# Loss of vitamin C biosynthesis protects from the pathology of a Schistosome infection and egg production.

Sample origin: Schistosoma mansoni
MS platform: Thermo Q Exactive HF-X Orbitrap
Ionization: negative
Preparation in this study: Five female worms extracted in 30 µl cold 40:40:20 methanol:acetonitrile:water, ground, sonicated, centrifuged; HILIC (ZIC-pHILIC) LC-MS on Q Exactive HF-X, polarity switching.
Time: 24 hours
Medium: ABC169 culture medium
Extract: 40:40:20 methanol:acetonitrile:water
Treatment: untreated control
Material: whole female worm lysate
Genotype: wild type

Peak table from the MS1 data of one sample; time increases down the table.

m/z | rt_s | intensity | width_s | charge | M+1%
424.977 | 605 | 2.2e5 | 9 | - | -
633.127 | 605 | 1.5e5 | 11 | - | -
255.225 | 605 | 1.4e5 | 22 | - | -
165.015 | 606 | 3.2e5 | 15 | - | -
237.091 | 608 | 2.3e6 | 5 | - | -
172.958 | 608 | 1.1e6 | 20 | - | -
174.947 | 608 | 7.5e5 | 5 | - | -
146.046 | 608 | 7.2e5 | 5 | - | -
361.100 | 608 | 3.7e5 | 14 | - | -
96.977 | 608 | 3.6e5 | 8 | - | -
132.030 | 608 | 3.4e5 | 18 | - | -
189.041 | 608 | 3.1e5 | 7 | - | -
165.057 | 608 | 3.0e5 | 10 | - | -
232.925 | 608 | 2.2e5 | 10 | - | -
312.464 | 608 | 1.9e5 | 5 | - | -
270.003 | 608 | 1.8e5 | 5 | - | -
181.009 | 608 | 1.8e5 | 17 | - | -
305.571 | 608 | 1.8e5 | 15 | - | -
278.952 | 608 | 1.8e5 | 7 | - | -
79.957 | 608 | 1.8e5 | 7 | - | -
232.979 | 608 | 1.8e5 | 18 | - | -
116.972 | 608 | 1.7e5 | 5 | - | -
255.159 | 608 | 1.3e5 | 25 | - | -
173.957 | 608 | 1.1e5 | 20 | - | -
147.030 | 608 | 1.1e5 | 17 | - | -
554.123 | 609 | 2.4e5 | 12 | 1 | 30
236.023 | 610 | 8.6e5 | 10 | 1 | 8
165.059 | 610 | 4.5e5 | 15 | - | -
325.184 | 610 | 2.3e5 | 48 | - | -
345.094 | 610 | 2.2e5 | 13 | - | -
334.089 | 610 | 1.3e5 | 14 | - | -
406.093 | 610 | 1.1e5 | 18 | - | -
588.075 | 612 | 1.7e6 | 10 | - | -
402.011 | 612 | 7.7e5 | 12 | 1 | 9
610.057 | 612 | 2.3e5 | 8 | - | -
137.996 | 612 | 1.3e5 | 45 | - | -
386.121 | 612 | 1.1e5 | 10 | - | -
154.062 | 613 | 2.3e6 | 15 | 1 | 7
154.947 | 613 | 2.9e5 | 17 | - | -
210.932 | 613 | 1.8e5 | 13 | - | -
336.899 | 613 | 1.4e5 | 13 | 1 | 34
328.925 | 613 | 1.2e5 | 18 | - | -
208.935 | 614 | 4.7e5 | 14 | - | -
255.230 | 614 | 2.8e5 | 17 | - | -
165.015 | 614 | 2.8e5 | 9 | - | -
406.902 | 614 | 1.8e5 | 17 | - | -
258.921 | 614 | 1.6e5 | 18 | - | -
164.980 | 616 | 4.8e5 | 18 | - | -
589.078 | 616 | 3.2e5 | 10 | 1 | 26
165.023 | 616 | 2.5e5 | 13 | - | -
165.059 | 617 | 4.4e5 | 6 | - | -
170.833 | 617 | 1.5e5 | 18 | - | -
318.094 | 617 | 1.2e5 | 17 | - | -
275.089 | 618 | 2.0e6 | 13 | 1 | 10
165.015 | 618 | 2.8e5 | 12 | - | -
348.105 | 618 | 2.0e5 | 16 | - | -
243.062 | 618 | 1.7e5 | 9 | - | -
119.059 | 618 | 1.6e5 | 17 | - | -
255.309 | 618 | 1.3e5 | 32 | - | -
210.992 | 618 | 1.3e5 | 8 | - | -
261.073 | 619 | 7.7e5 | 7 | - | -
194.906 | 619 | 7.1e5 | 20 | - | -
262.963 | 619 | 6.9e5 | 10 | - | -
440.133 | 619 | 3.7e5 | 9 | 1 | 23
206.968 | 619 | 2.6e5 | 10 | - | -
340.940 | 619 | 2.2e5 | 9 | - | -
288.959 | 620 | 7.7e5 | 5 | - | -
288.950 | 620 | 4.7e5 | 7 | - | -
164.979 | 620 | 4.1e5 | 9 | - | -
226.942 | 620 | 4.1e5 | 7 | - | -
366.937 | 620 | 3.5e5 | 5 | - | -
210.972 | 620 | 2.5e5 | 7 | - | -
287.963 | 620 | 2.1e5 | 8 | - | -
200.986 | 620 | 2.1e5 | 8 | - | -
170.997 | 620 | 2.0e5 | 29 | - | -
272.883 | 620 | 1.8e5 | 15 | - | -
195.906 | 620 | 1.3e5 | 7 | - | -
287.954 | 620 | 1.2e5 | 6 | - | -
96.969 | 621 | 2.0e6 | 3 | - | -
98.956 | 621 | 1.7e6 | 3 | - | -
88.988 | 621 | 8.6e5 | 10 | - | -
270.925 | 621 | 6.6e5 | 6 | - | -
370.979 | 621 | 1.1e5 | 6 | - | -
194.936 | 622 | 2.2e5 | 16 | - | -
158.009 | 622 | 2.2e5 | 9 | - | -
95.025 | 622 | 1.7e5 | 39 | - | -
330.892 | 622 | 1.4e5 | 15 | - | -
219.563 | 622 | 1.3e5 | 15 | - | -
304.935 | 622 | 1.2e5 | 7 | - | -
276.847 | 622 | 1.2e5 | 7 | - | -
306.899 | 622 | 1.1e5 | 5 | - | -
128.035 | 624 | 2.6e6 | 7 | - | -
96.942 | 624 | 1.5e6 | 5 | - | -
284.949 | 624 | 2.0e5 | 5 | - | -
294.993 | 624 | 1.2e5 | 8 | - | -
89.044 | 625 | 1.3e5 | 38 | - | -
374.815 | 625 | 1.1e5 | 14 | - | -
196.932 | 626 | 1.0e6 | 10 | - | -
168.981 | 626 | 5.8e5 | 11 | - | -
178.963 | 626 | 3.4e5 | 14 | - | -
178.913 | 626 | 1.2e5 | 7 | - | -
218.885 | 626 | 1.2e5 | 6 | - | -
79.957 | 627 | 9.8e5 | 10 | - | -
97.959 | 627 | 9.5e5 | 10 | - | -
254.894 | 627 | 4.0e5 | 8 | - | -
218.905 | 627 | 3.2e5 | 10 | - | -
225.392 | 627 | 2.5e5 | 15 | - | -
198.919 | 627 | 1.9e5 | 9 | - | -
488.756 | 627 | 1.8e5 | 9 | - | -
330.851 | 627 | 1.2e5 | 8 | - | -
474.777 | 627 | 1.2e5 | 9 | - | -
176.917 | 628 | 1.3e6 | 8 | - | -
118.942 | 628 | 1.2e6 | 13 | - | -
232.883 | 628 | 1.1e6 | 11 | - | -
195.927 | 628 | 1.0e6 | 9 | 1 | 12
336.859 | 628 | 8.3e5 | 9 | - | -
472.782 | 628 | 3.9e5 | 9 | - | -
236.884 | 628 | 3.4e5 | 9 | - | -
134.916 | 628 | 3.0e5 | 13 | - | -
175.937 | 628 | 2.1e5 | 14 | - | -
314.877 | 628 | 2.0e5 | 9 | - | -
259.839 | 628 | 1.9e5 | 8 | - | -
592.731 | 628 | 1.6e5 | 9 | - | -
194.910 | 628 | 1.1e5 | 11 | - | -
141.019 | 628 | 1.1e5 | 14 | - | -
94.981 | 629 | 3.2e6 | 30 | - | -
194.979 | 629 | 7.1e5 | 8 | - | -
194.878 | 629 | 5.5e5 | 6 | - | -
352.833 | 629 | 4.4e5 | 9 | - | -
194.933 | 629 | 4.2e5 | 8 | - | -
456.808 | 629 | 2.6e5 | 9 | - | -
195.932 | 629 | 2.2e5 | 9 | - | -
308.048 | 629 | 1.8e5 | 13 | - | -
119.059 | 629 | 1.6e5 | 30 | - | -
156.927 | 629 | 1.3e5 | 13 | - | -
255.239 | 629 | 1.3e5 | 11 | - | -
111.947 | 629 | 1.2e5 | 13 | - | -
225.395 | 631 | 1.7e5 | 9 | - | -
604.070 | 632 | 1.2e6 | 10 | 1 | 18
380.015 | 632 | 1.6e5 | 10 | - | -
176.933 | 632 | 1.5e5 | 15 | - | -
117.056 | 632 | 1.3e5 | 13 | - | -
217.948 | 632 | 1.3e5 | 14 | - | -
180.981 | 632 | 1.1e5 | 6 | - | -
252.915 | 633 | 1.7e6 | 17 | - | -
218.944 | 633 | 5.1e5 | 7 | - | -
238.891 | 633 | 2.1e5 | 15 | - | -
254.911 | 633 | 1.8e5 | 17 | - | -
254.865 | 633 | 1.6e5 | 15 | - | -
255.225 | 633 | 1.4e5 | 9 | - | -
94.981 | 634 | 3.2e6 | 17 | - | -
270.925 | 634 | 7.6e5 | 5 | - | -
200.945 | 634 | 2.8e5 | 8 | - | -
216.919 | 634 | 2.2e5 | 8 | - | -
276.847 | 634 | 2.0e5 | 5 | - | -
253.914 | 634 | 1.9e5 | 7 | - | -
348.903 | 634 | 1.5e5 | 5 | - | -
260.873 | 634 | 1.3e5 | 6 | - | -
312.894 | 634 | 1.1e5 | 15 | - | -
138.971 | 635 | 1.9e6 | 9 | - | -
288.950 | 635 | 1.7e5 | 7 | - | -
288.960 | 635 | 1.5e5 | 3 | - | -
95.980 | 635 | 1.1e5 | 75 | - | -
261.073 | 636 | 1.6e6 | 6 | 1 | 9
194.906 | 636 | 1.3e6 | 14 | - | -
272.883 | 636 | 3.9e5 | 10 | - | -
205.035 | 636 | 3.8e5 | 7 | - | -
291.084 | 636 | 2.3e5 | 6 | - | -
535.081 | 636 | 2.1e5 | 10 | - | -
202.943 | 636 | 1.9e5 | 18 | - | -
170.997 | 636 | 1.8e5 | 10 | - | -
229.954 | 636 | 1.7e5 | 14 | - | -
132.923 | 636 | 1.3e5 | 16 | - | -
304.079 | 636 | 1.2e5 | 9 | - | -
247.057 | 637 | 2.0e6 | 7 | 1 | 9
229.047 | 637 | 6.3e5 | 7 | - | -
113.036 | 637 | 2.1e5 | 8 | - | -
139.007 | 637 | 1.6e5 | 13 | - | -
156.991 | 639 | 1.4e6 | 22 | - | -
164.979 | 639 | 3.8e5 | 16 | - | -
119.011 | 639 | 1.6e5 | 21 | - | -
172.830 | 639 | 1.1e5 | 14 | - | -
154.062 | 640 | 2.2e6 | 14 | - | -
154.947 | 640 | 2.6e5 | 18 | - | -
258.921 | 640 | 1.8e5 | 23 | - | -
336.899 | 640 | 1.5e5 | 20 | - | -
307.080 | 640 | 1.2e5 | 17 | - | -
116.972 | 640 | 1.1e5 | 26 | - | -
78.959 | 641 | 2.1e6 | 12 | - | -
101.061 | 641 | 1.9e6 | 20 | - | -
208.935 | 641 | 4.8e5 | 12 | - | -
210.932 | 641 | 2.1e5 | 12 | - | -
178.973 | 641 | 1.2e5 | 12 | - | -
165.058 | 642 | 4.0e5 | 12 | - | -
232.979 | 642 | 1.9e5 | 17 | - | -
170.833 | 642 | 1.8e5 | 12 | - | -
195.906 | 642 | 1.8e5 | 15 | - | -
172.970 | 642 | 1.1e5 | 36 | - | -
96.960 | 643 | 1.7e6 | 7 | - | -
216.981 | 643 | 1.1e6 | 13 | 1 | 8
358.089 | 643 | 2.4e5 | 9 | - | -
174.947 | 643 | 1.7e5 | 15 | - | -
173.957 | 643 | 1.2e5 | 17 | - | -
312.973 | 644 | 2.2e5 | 12 | - | -
226.942 | 644 | 2.0e5 | 8 | - | -
322.930 | 644 | 1.9e5 | 8 | - | -
166.975 | 645 | 2.4e6 | 9 | 1 | 4
78.959 | 645 | 2.2e6 | 10 | - | -
96.970 | 645 | 1.7e6 | 47 | - | -
244.952 | 645 | 6.3e5 | 9 | - | -
165.015 | 645 | 2.7e5 | 15 | - | -
479.973 | 645 | 2.6e5 | 11 | - | -
198.954 | 645 | 1.3e5 | 86 | - | -
296.999 | 647 | 4.8e5 | 12 | - | -
485.981 | 647 | 1.7e5 | 13 | - | -
501.954 | 647 | 1.5e5 | 13 | - | -
463.999 | 648 | 6.2e5 | 11 | 1 | 14
190.970 | 648 | 6.1e5 | 6 | - | -
164.981 | 648 | 4.0e5 | 25 | - | -
100.986 | 648 | 1.7e5 | 26 | - | -
94.993 | 649 | 1.3e5 | 18 | - | -
185.155 | 649 | 1.2e5 | 40 | - | -
371.974 | 650 | 3.5e5 | 18 | - | -
120.035 | 651 | 1.9e5 | 28 | - | -
251.962 | 652 | 2.9e5 | 14 | - | -
482.961 | 654 | 2.4e6 | 11 | 1 | 10
372.971 | 654 | 1.4e6 | 18 | - | -
281.972 | 654 | 5.2e5 | 10 | 2 | 18
564.952 | 654 | 3.2e5 | 13 | 1 | 33
142.020 | 654 | 2.8e5 | 242 | - | -
191.029 | 654 | 2.2e5 | 6 | - | -
157.062 | 654 | 1.4e5 | 29 | - | -
374.967 | 654 | 1.2e5 | 21 | - | -
156.067 | 654 | 1.1e5 | 39 | - | -
402.995 | 655 | 4.9e5 | 11 | - | -
165.021 | 655 | 3.0e5 | 10 | 1 | 17
504.943 | 655 | 2.3e5 | 13 | - | -
110.987 | 655 | 1.2e5 | 18 | - | -
190.972 | 656 | 1.7e6 | 8 | 1 | 6
191.070 | 656 | 1.3e6 | 6 | 1 | 8
98.025 | 656 | 2.3e5 | 30 | - | -
114.936 | 656 | 1.7e5 | 23 | - | -
193.026 | 656 | 1.7e5 | 17 | - | -
144.975 | 656 | 1.2e5 | 78 | - | -
191.014 | 657 | 1.1e6 | 13 | - | -
85.029 | 657 | 7.1e5 | 11 | - | -
121.031 | 657 | 5.3e5 | 7 | - | -
228.976 | 657 | 1.4e5 | 15 | - | -
156.994 | 657 | 1.3e5 | 8 | - | -
293.997 | 658 | 1.6e6 | 17 | - | -
273.010 | 658 | 8.6e5 | 13 | - | -
201.026 | 658 | 7.8e5 | 24 | 1 | 17
168.999 | 658 | 7.0e5 | 11 | 1 | 16
213.002 | 658 | 4.8e5 | 13 | - | -
295.997 | 658 | 3.5e5 | 20 | - | -
192.026 | 658 | 3.0e5 | 11 | - | -
281.480 | 658 | 2.3e5 | 14 | - | -
217.016 | 658 | 2.3e5 | 16 | - | -
225.392 | 658 | 2.1e5 | 23 | - | -
212.075 | 658 | 1.7e5 | 28 | - | -
402.011 | 658 | 1.6e5 | 14 | - | -
184.986 | 658 | 1.3e5 | 11 | - | -
332.961 | 658 | 1.1e5 | 16 | - | -
179.056 | 659 | 1.9e6 | 31 | - | -
87.009 | 659 | 1.8e6 | 10 | - | -
147.030 | 659 | 5.3e5 | 21 | - | -
217.003 | 659 | 5.0e5 | 22 | - | -
154.965 | 659 | 4.2e5 | 14 | - | -
295.993 | 659 | 3.6e5 | 16 | - | -
174.992 | 659 | 2.6e5 | 29 | - | -
132.982 | 659 | 2.5e5 | 13 | - | -
405.029 | 659 | 2.3e5 | 9 | - | -
310.979 | 659 | 2.1e5 | 16 | - | -
232.988 | 659 | 1.6e5 | 8 | - | -
373.970 | 659 | 1.4e5 | 20 | - | -
306.961 | 659 | 1.3e5 | 11 | - | -
273.023 | 659 | 1.3e5 | 15 | - | -
308.978 | 659 | 1.2e5 | 13 | - | -
114.056 | 660 | 3.0e6 | 14 | - | -
481.977 | 660 | 7.5e5 | 9 | - | -
290.968 | 660 | 3.1e5 | 10 | - | -
296.990 | 660 | 2.3e5 | 18 | - | -
310.966 | 660 | 1.4e5 | 15 | - | -
442.984 | 660 | 1.2e5 | 14 | - | -
295.004 | 662 | 2.0e5 | 8 | - | -
275.008 | 662 | 1.5e5 | 14 | - | -
131.082 | 663 | 2.0e6 | 18 | - | -
87.009 | 663 | 1.7e6 | 15 | - | -
191.015 | 663 | 1.2e6 | 15 | - | -
166.054 | 663 | 6.3e5 | 95 | - | -
165.059 | 663 | 3.9e5 | 22 | - | -
94.993 | 663 | 1.3e5 | 7 | - | -
464.966 | 663 | 1.1e5 | 8 | - | -
190.969 | 664 | 1.2e6 | 9 | - | -
165.015 | 664 | 2.7e5 | 6 | - | -
173.009 | 665 | 2.5e6 | 9 | - | -
119.037 | 665 | 1.7e5 | 7 | - | -
119.059 | 665 | 1.5e5 | 32 | - | -
255.309 | 665 | 1.4e5 | 44 | - | -
255.156 | 665 | 1.4e5 | 20 | - | -
90.971 | 665 | 1.1e5 | 18 | - | -
213.086 | 666 | 1.3e5 | 17 | - | -
132.086 | 666 | 1.3e5 | 16 | - | -
241.012 | 667 | 3.1e5 | 16 | - | -
744.084 | 667 | 1.4e5 | 11 | - | -
255.225 | 668 | 1.3e5 | 39 | - | -
101.061 | 670 | 1.6e6 | 16 | - | -
371.538 | 671 | 2.9e5 | 13 | - | -
189.041 | 671 | 1.4e5 | 8 | - | -
129.019 | 673 | 1.9e6 | 21 | 1 | 5
85.029 | 673 | 1.1e6 | 18 | - | -
191.016 | 673 | 2.7e5 | 6 | - | -
88.041 | 674 | 3.2e6 | 5 | - | -
376.945 | 674 | 3.9e5 | 15 | - | -
164.895 | 674 | 1.6e5 | 8 | - | -
240.871 | 675 | 7.1e5 | 12 | - | -
237.871 | 675 | 5.5e5 | 9 | - | -
234.872 | 675 | 4.8e5 | 13 | - | -
238.870 | 675 | 4.8e5 | 10 | - | -
162.893 | 675 | 4.3e5 | 9 | - | -
164.981 | 675 | 3.5e5 | 25 | - | -
160.893 | 675 | 3.2e5 | 9 | - | -
242.873 | 675 | 2.6e5 | 13 | - | -
159.894 | 675 | 2.5e5 | 13 | - | -
158.893 | 675 | 1.8e5 | 10 | - | -
161.894 | 675 | 1.5e5 | 14 | - | -
414.887 | 675 | 1.2e5 | 6 | - | -
213.150 | 675 | 1.1e5 | 150 | - | -
121.005 | 675 | 1.1e5 | 14 | - | -
194.906 | 676 | 3.0e6 | 7 | - | -
360.971 | 676 | 9.2e5 | 13 | 1 | 9
239.872 | 676 | 3.2e5 | 10 | - | -
236.871 | 676 | 3.1e5 | 10 | - | -
156.895 | 676 | 2.2e5 | 9 | - | -
475.168 | 676 | 2.0e5 | 10 | - | -
202.943 | 678 | 3.2e5 | 33 | - | -
229.954 | 678 | 2.0e5 | 30 | - | -
175.025 | 678 | 2.0e5 | 12 | - | -
263.041 | 678 | 1.2e5 | 13 | - | -
255.158 | 679 | 1.5e5 | 70 | - | -
165.023 | 681 | 2.8e5 | 24 | - | -
166.023 | 682 | 3.0e6 | 15 | - | -
156.991 | 682 | 1.7e6 | 51 | - | -
114.056 | 683 | 2.5e6 | 5 | - | -
165.015 | 683 | 3.3e5 | 29 | - | -
486.202 | 683 | 2.1e5 | 18 | - | -
165.023 | 685 | 2.2e5 | 28 | - | -
119.011 | 685 | 1.4e5 | 29 | - | -
165.058 | 686 | 4.5e5 | 15 | - | -
191.016 | 686 | 1.6e5 | 15 | - | -
121.054 | 686 | 1.3e5 | 22 | - | -
485.199 | 687 | 1.1e6 | 20 | - | -
368.999 | 687 | 3.0e5 | 16 | - | -
119.059 | 687 | 1.5e5 | 40 | - | -
255.237 | 690 | 5.0e5 | 15 | - | -
191.022 | 691 | 6.5e5 | 20 | - | -
272.472 | 691 | 1.7e5 | 13 | - | -
191.070 | 691 | 1.4e5 | 17 | - | -
625.956 | 691 | 1.1e5 | 9 | - | -
179.056 | 693 | 2.1e6 | 23 | - | -
237.092 | 693 | 2.8e5 | 5 | - | -
302.482 | 693 | 2.4e5 | 7 | - | -
191.025 | 693 | 1.7e5 | 12 | - | -
271.473 | 694 | 1.1e6 | 13 | 2 | 20
442.017 | 694 | 1.1e6 | 14 | 1 | 17
301.483 | 694 | 9.8e5 | 13 | 2 | 24
204.939 | 694 | 1.7e5 | 29 | - | -
225.392 | 694 | 1.3e5 | 23 | - | -
166.023 | 695 | 2.7e6 | 6 | - | -
179.014 | 695 | 2.1e6 | 16 | - | -
101.061 | 695 | 1.6e6 | 15 | - | -
603.974 | 695 | 4.9e5 | 13 | 1 | 23
543.952 | 695 | 4.4e5 | 14 | 1 | 24
174.992 | 695 | 2.5e5 | 24 | - | -
323.146 | 695 | 2.1e5 | 21 | - | -
559.940 | 695 | 2.1e5 | 12 | - | -
463.986 | 695 | 1.2e5 | 8 | - | -
543.965 | 696 | 4.9e5 | 12 | 1 | 14
216.854 | 696 | 2.3e5 | 22 | - | -
565.947 | 696 | 1.6e5 | 13 | - | -
237.092 | 697 | 3.4e5 | 5 | - | -
565.935 | 697 | 1.5e5 | 10 | - | -
114.056 | 698 | 2.9e6 | 14 | - | -
164.979 | 700 | 3.5e5 | 16 | - | -
147.030 | 701 | 2.3e5 | 15 | - | -
270.889 | 701 | 1.6e5 | 28 | - | -
135.895 | 702 | 2.6e5 | 27 | - | -
165.015 | 702 | 2.2e5 | 13 | - | -
119.011 | 702 | 1.4e5 | 12 | - | -
255.159 | 702 | 1.2e5 | 17 | - | -
114.056 | 703 | 2.8e6 | 5 | - | -
134.895 | 703 | 2.6e6 | 9 | - | -
168.989 | 703 | 1.4e6 | 172 | - | -
87.009 | 703 | 6.6e5 | 8 | - | -
165.058 | 703 | 4.2e5 | 23 | - | -
196.903 | 703 | 3.1e5 | 24 | 1 | 24
181.009 | 703 | 2.3e5 | 98 | - | -
114.934 | 704 | 3.4e5 | 24 | - | -
255.225 | 704 | 1.4e5 | 14 | - | -
350.861 | 705 | 2.4e5 | 24 | 1 | 34
